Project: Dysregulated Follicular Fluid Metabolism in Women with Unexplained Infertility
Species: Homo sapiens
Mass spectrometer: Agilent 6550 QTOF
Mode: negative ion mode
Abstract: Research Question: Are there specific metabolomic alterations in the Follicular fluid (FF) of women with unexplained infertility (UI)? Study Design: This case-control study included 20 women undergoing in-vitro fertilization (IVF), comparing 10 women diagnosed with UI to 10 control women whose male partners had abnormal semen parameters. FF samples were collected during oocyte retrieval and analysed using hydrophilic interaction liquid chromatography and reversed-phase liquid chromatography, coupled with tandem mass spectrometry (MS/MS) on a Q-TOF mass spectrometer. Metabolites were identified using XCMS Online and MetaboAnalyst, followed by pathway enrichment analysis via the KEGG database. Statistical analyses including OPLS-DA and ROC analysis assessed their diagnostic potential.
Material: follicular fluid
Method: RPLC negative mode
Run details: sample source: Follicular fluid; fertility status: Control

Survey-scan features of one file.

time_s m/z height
600 623.0100 2.3e3
600 442.9978 2.3e3
600 821.0189 2.3e3
600 709.0184 2.3e3
600 865.0200 2.3e3
600 793.0147 2.2e3
600 819.0168 2.2e3
600 775.0141 2.2e3
600 681.0137 2.2e3
600 402.9936 2.2e3
600 729.0118 2.2e3
600 328.9891 2.2e3
600 797.0146 2.2e3
600 487.0036 2.1e3
600 809.0152 2.1e3
600 841.0183 2.1e3
600 388.9940 2.1e3
600 909.0220 2.1e3
600 408.9953 2.0e3
600 717.0170 2.0e3
600 761.0107 2.0e3
600 292.9889 2.0e3
600 745.0143 2.0e3
600 759.0158 2.0e3
600 861.0178 1.9e3
603 401.3390 4.0e3
603 403.3542 3.9e3
603 531.0009 3.2e3
603 577.4014 3.2e3
603 438.9824 3.0e3
603 316.9913 2.9e3
603 430.9918 2.5e3
603 220.9839 2.5e3
603 480.9995 2.5e3
603 875.0188 2.5e3
603 815.0183 2.4e3
603 413.0002 2.4e3
603 336.9947 2.4e3
603 308.9933 2.4e3
603 338.9952 2.3e3
603 282.9874 2.3e3
603 657.0099 2.3e3
603 466.9993 2.3e3
603 843.0221 2.3e3
603 895.0183 2.2e3
603 863.0203 2.2e3
603 829.0156 2.2e3
603 825.0154 2.2e3
603 851.0186 2.2e3
603 623.4439 2.2e3
603 362.9982 2.2e3
603 290.9884 2.2e3
603 484.9984 2.2e3
603 422.9987 2.2e3
603 795.0148 2.2e3
603 601.0086 2.2e3
603 685.0130 2.1e3
603 535.0023 2.1e3
603 789.0147 2.1e3
603 855.0155 2.1e3
603 705.0164 2.1e3
603 849.0166 2.1e3
603 386.9957 2.1e3
603 805.0124 2.1e3
603 873.0198 2.1e3
603 771.0136 2.1e3
603 899.0202 2.1e3
603 879.0211 2.1e3
603 519.0057 2.0e3
603 867.0177 2.0e3
603 845.0178 2.0e3
603 847.0197 2.0e3
603 817.0190 2.0e3
603 421.0002 2.0e3
606 304.9867 2.9e3
606 883.0192 2.6e3
606 354.9911 2.6e3
606 378.9927 2.6e3
606 248.9937 2.5e3
606 553.0055 2.4e3
606 280.9906 2.4e3
606 907.0209 2.4e3
606 424.9970 2.4e3
606 915.0231 2.4e3
606 170.9870 2.3e3
606 286.9924 2.3e3
606 901.0200 2.2e3
606 715.0197 2.2e3
606 653.0121 2.2e3
606 925.0199 2.2e3
606 893.0198 2.2e3
606 885.0156 2.2e3
606 889.0209 2.2e3
606 488.9848 2.1e3
606 475.0020 2.1e3
606 502.9979 2.1e3
606 785.0148 2.1e3
606 495.0059 2.1e3
606 935.0216 2.0e3
606 465.0018 2.0e3
606 136.8902 2.0e3
610 542.8442 3.4e3
610 330.9876 2.9e3
610 544.8418 2.9e3
610 603.4224 2.6e3
610 673.0133 2.4e3
610 639.0042 2.4e3
610 398.9974 2.3e3
610 965.0252 2.3e3
610 933.0203 2.3e3
610 953.0264 2.3e3
610 973.0239 2.3e3
610 919.0203 2.2e3
610 941.0237 2.2e3
610 905.0207 2.2e3
610 961.0223 2.2e3
610 891.0200 2.1e3
610 947.0248 2.1e3
610 903.0210 2.1e3
610 945.0224 2.1e3
610 278.9874 2.1e3
610 951.0223 2.1e3
610 931.0208 2.0e3
613 613.4989 4.1e3
613 453.3893 3.4e3
613 419.2546 3.2e3
613 979.0260 2.2e3
613 917.0181 2.0e3
613 921.0193 1.9e3
616 651.4273 3.3e3
616 671.0111 1.8e3
616 579.3060 1.6e3
620 653.4377 3.7e3
620 485.2826 2.7e3
620 995.0245 1.8e3
620 622.3985 1.7e3
624 598.4509 3.8e3
624 297.2411 3.5e3
624 296.9962 2.0e3
629 894.5672 3.7e3
629 625.4986 2.5e3
633 599.4582 3.5e3
633 585.4228 3.4e3
633 488.9657 2.6e3
633 538.9622 1.8e3
633 731.0045 1.7e3
633 300.9920 1.6e3
633 486.9977 1.6e3
633 679.0098 1.5e3
636 383.3493 3.3e3
636 619.4702 3.3e3
636 695.4840 2.4e3
636 709.0150 1.9e3
636 280.9838 1.9e3
636 451.0008 1.8e3
636 462.9978 1.8e3
636 664.0584 1.7e3
636 693.0106 1.7e3
636 483.0009 1.6e3
636 743.0090 1.5e3
642 600.4105 3.4e3
642 759.5190 2.7e3
642 474.9960 1.9e3
642 298.9914 1.9e3
642 306.9914 1.8e3
642 777.0133 1.7e3
642 715.0163 1.6e3
646 474.3596 2.1e3
646 832.5207 1.8e3
646 483.2861 1.4e3
650 808.5170 3.7e3
650 705.0106 1.3e3
653 156.8936 1.6e3
657 493.3344 3.1e3
661 717.5096 3.2e3
661 789.5396 3.2e3
661 651.4733 3.0e3
661 874.4879 2.7e3
661 677.4937 2.1e3
661 855.0227 1.3e3
665 703.5018 3.9e3
665 809.5221 3.8e3
665 760.5200 2.7e3
665 697.4897 1.9e3
665 757.5368 1.8e3
669 702.5399 3.7e3
669 718.6014 2.8e3
669 811.5402 2.6e3
669 657.5076 2.0e3
669 679.4973 1.8e3
673 700.5987 3.0e3
673 744.6215 2.6e3
673 876.5737 1.6e3
673 709.0070 1.0e3
677 812.5629 4.0e3
677 715.5706 4.0e3
677 728.6271 2.4e3
677 746.6335 2.2e3
681 801.6048 2.9e3
681 814.5847 1.7e3
